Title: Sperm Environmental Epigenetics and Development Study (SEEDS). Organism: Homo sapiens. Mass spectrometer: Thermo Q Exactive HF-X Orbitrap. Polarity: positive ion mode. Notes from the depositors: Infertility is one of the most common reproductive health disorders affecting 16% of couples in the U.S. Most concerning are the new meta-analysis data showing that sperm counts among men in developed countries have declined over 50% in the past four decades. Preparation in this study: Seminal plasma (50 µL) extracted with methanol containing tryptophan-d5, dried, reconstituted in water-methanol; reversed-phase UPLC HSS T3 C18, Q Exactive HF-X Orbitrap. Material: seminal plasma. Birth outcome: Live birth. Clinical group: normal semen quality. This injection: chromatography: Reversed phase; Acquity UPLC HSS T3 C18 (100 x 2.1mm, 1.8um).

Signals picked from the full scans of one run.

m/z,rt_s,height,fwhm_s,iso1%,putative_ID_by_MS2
431.969,217,4.9e7,6,43,
432.220,217,4.4e7,6,-,
100.076,221,3.1e7,6,5,
232.154,226,1.8e9,4,12,
85.028,226,2.9e7,6,5,
492.233,226,2.9e7,4,58,
492.483,226,2.8e7,4,-,
311.124,227,3.0e8,6,-,
274.165,228,4.3e7,6,-,CAR 6:1;O; C13H23NO5 [M+H]+
249.076,230,9.2e7,6,7,
412.977,234,7.9e7,4,-,
413.228,234,6.8e7,4,-,
245.647,236,7.9e8,4,25,
247.129,236,2.9e8,6,-,aspartylleucine; C10H18N2O5 [M+H]+
398.473,246,3.2e8,5,38,
398.724,246,2.7e8,5,-,
530.962,246,5.3e7,6,86,
399.225,246,3.8e7,6,-,
164.985,249,2.8e7,79,-,
116.986,249,2.7e7,62,-,
279.134,251,2.8e8,6,15,tyrosyl-proline; C14H18N2O4 [M+H]+
220.118,251,1.0e8,4,-,pantothenic acid; C9H17NO5 [M+H]+
449.888,257,1.5e8,4,-,
399.220,257,3.1e7,4,-,
460.240,262,2.7e7,4,-,C19H34N5O8+
337.529,264,1.4e9,7,53,
409.554,264,9.0e8,4,63,
505.791,264,2.8e8,5,52,
613.828,264,1.8e8,4,62,
425.901,265,2.9e7,4,-,
468.895,266,3.6e7,5,64,
449.888,266,2.8e7,4,-,
205.097,268,2.4e9,4,12,
188.071,268,2.3e9,4,12,
146.060,268,1.7e8,4,-,
144.081,268,1.0e8,4,-,
118.065,268,8.8e7,4,-,
159.092,268,8.3e7,4,-,C10H11N2+
132.081,268,5.7e7,4,-,C9H10N+
170.060,268,4.4e7,4,10,
227.079,268,2.8e7,5,-,
384.115,269,1.7e8,5,-,S-N6-succinyladenosine; C14H17N5O8 [M+H]+
252.073,269,9.3e7,5,-,C9H10N5O4+
494.752,269,5.8e7,8,-,
520.014,269,5.4e7,6,-,
519.764,269,4.9e7,6,-,
398.719,271,7.6e7,4,39,
482.245,271,6.6e7,7,58,
482.495,271,6.4e7,7,2,
398.970,271,6.0e7,4,-,
642.657,271,3.4e7,7,107,
229.155,274,7.5e8,6,-,
157.084,276,3.9e7,6,6,
432.209,277,2.3e8,5,-,C17H30N5O8+
244.154,280,1.8e8,4,13,CAR 5:1; C12H22NO4 [M]+
116.071,280,1.6e8,8,5,
276.180,280,5.1e7,4,-,CAR 6:0;O; C13H25NO5 [M+H]+
229.155,281,1.6e9,7,12,
445.216,281,3.2e8,4,45,
116.071,283,1.6e8,13,5,
251.136,283,6.3e7,13,-,
247.144,287,8.3e7,4,-,Hypaphorine; C14H18N2O2 [M+H]+
188.071,287,4.2e7,4,-,
517.251,287,3.2e7,6,-,
380.695,291,4.3e8,4,38,
445.217,292,7.2e7,9,-,
229.155,295,5.4e8,12,-,
164.985,295,3.2e7,47,-,
246.170,297,9.5e8,6,13,
261.144,301,1.2e8,5,-,gamma-Glutamylleucine; C11H20N2O5 [M+H]+
181.072,304,3.5e7,5,-,
149.012,304,2.8e7,24,-,
642.729,310,1.3e8,8,-,
642.929,310,1.2e8,8,-,
535.775,310,9.5e7,6,56,
642.529,310,8.1e7,8,18,
643.129,310,7.2e7,8,-,
535.608,310,5.7e7,6,152,
803.159,310,3.6e7,8,55,
643.330,310,3.6e7,8,-,
261.144,315,4.7e8,4,12,gamma-Glutamylleucine; C11H20N2O5 [M+H]+
405.727,315,2.8e7,4,-,
653.073,316,4.7e7,5,41,
652.822,316,3.4e7,5,111,
642.926,318,8.0e7,8,4,
643.126,318,7.1e7,8,-,
643.326,318,4.5e7,8,-,
522.660,318,2.8e7,5,-,
535.939,319,4.0e7,8,61,
610.296,324,4.2e7,6,41,
610.046,324,3.4e7,6,95,
497.063,326,6.7e8,6,-,
621.078,326,5.7e8,6,-,
496.864,326,5.3e8,6,-,
497.263,326,4.5e8,8,-,
620.827,326,4.4e8,6,89,
621.578,326,1.9e8,6,-,
827.434,326,6.6e7,8,142,
648.335,327,5.5e7,8,-,
648.535,327,5.2e7,6,-,
540.447,327,4.0e7,6,61,
648.134,327,3.4e7,8,16,
648.736,327,3.2e7,6,-,
584.069,330,2.7e7,4,-,
422.201,332,5.1e7,6,35,
384.689,334,3.9e7,4,-,
384.940,334,3.5e7,4,-,
621.073,336,2.9e7,8,79,
621.324,337,3.5e7,8,4,
164.985,341,3.4e7,14,-,
149.012,341,3.2e7,37,-,
659.576,344,3.6e7,5,47,
659.826,344,2.8e7,5,-,
628.086,345,2.0e8,5,4,
502.670,345,1.9e8,5,-,
627.835,345,1.5e8,5,93,
628.587,345,7.0e7,5,-,
837.112,345,3.2e7,5,-,
533.040,348,1.7e8,6,2,
532.790,348,1.5e8,6,67,
710.051,348,4.6e7,6,109,
533.542,348,4.0e7,6,-,
670.582,351,3.5e8,5,48,
670.332,351,2.5e8,5,113,
536.667,351,2.1e8,5,-,
536.867,351,1.7e8,5,-,
536.467,351,1.4e8,5,11,
537.068,351,1.0e8,5,-,
537.268,351,4.3e7,5,-,
893.440,351,3.2e7,5,138,
487.588,356,4.3e8,5,79,
601.320,356,1.9e8,4,-,
510.766,356,1.3e8,5,-,
511.268,356,2.7e7,8,-,
263.139,360,2.8e8,13,-,
195.088,362,9.3e7,4,-,
740.137,363,2.7e7,4,-,
120.081,365,3.2e7,6,7,C8H10N+
263.139,366,3.4e8,17,15,
116.986,366,3.6e7,50,-,
302.196,369,3.2e8,6,16,C15H28NO5+
583.301,369,1.3e8,5,-,
583.050,369,1.0e8,5,78,
540.048,369,6.4e7,5,-,
539.797,369,5.3e7,5,72,
583.802,369,3.8e7,5,-,
777.065,369,2.9e7,5,138,
554.680,371,1.5e8,6,-,
554.880,371,1.2e8,9,-,
554.479,371,1.0e8,6,-,
693.098,371,9.1e7,6,49,
555.080,371,6.8e7,9,-,
692.847,371,6.6e7,5,116,
462.233,371,3.9e7,9,124,
555.281,371,2.9e7,5,-,
149.012,372,3.8e7,25,-,
164.985,377,3.7e7,30,-,
116.986,377,3.6e7,17,-,
149.012,378,3.7e7,9,-,
583.547,381,6.7e7,6,-,
583.296,381,5.5e7,8,80,
612.339,383,5.3e7,5,-,
612.089,383,4.1e7,5,90,
577.289,383,2.8e7,6,93,
547.286,389,2.6e7,5,-,
116.986,392,3.2e7,8,-,
243.134,399,2.9e7,5,-,
260.186,400,2.5e8,5,14,
149.012,403,4.1e7,14,-,
164.985,403,3.7e7,24,-,
457.686,408,4.5e7,5,-,
149.012,415,4.3e7,24,-,
849.171,421,2.7e7,5,-,
732.871,423,3.3e7,5,72,
618.317,426,1.1e8,5,-,
116.986,430,3.6e7,16,-,
304.212,435,5.6e7,5,-,CAR 8:0;O; C15H29NO5 [M+H]+
606.062,440,6.5e7,6,5,
605.811,440,5.2e7,6,84,
506.286,440,3.3e7,6,27,C26H40N3O7+
149.012,446,4.6e7,25,-,
164.985,446,4.0e7,44,-,
612.514,453,2.3e8,6,-,
612.714,453,1.9e8,6,-,
765.391,453,1.8e8,6,54,
612.314,453,1.4e8,6,-,
612.915,453,1.2e8,6,-,
765.141,453,1.1e8,6,137,
116.986,454,3.2e7,13,-,
164.984,457,3.8e7,10,-,
489.256,462,3.4e7,5,-,C21H37N4O9+
617.322,465,3.1e8,5,3,
617.522,465,2.6e8,5,-,
617.121,465,1.9e8,5,16,
771.400,465,1.8e8,5,55,
617.722,465,1.6e8,5,-,
771.150,465,1.1e8,5,149,
617.923,465,8.0e7,5,-,
621.341,467,7.8e7,5,-,
765.637,472,6.9e7,8,58,
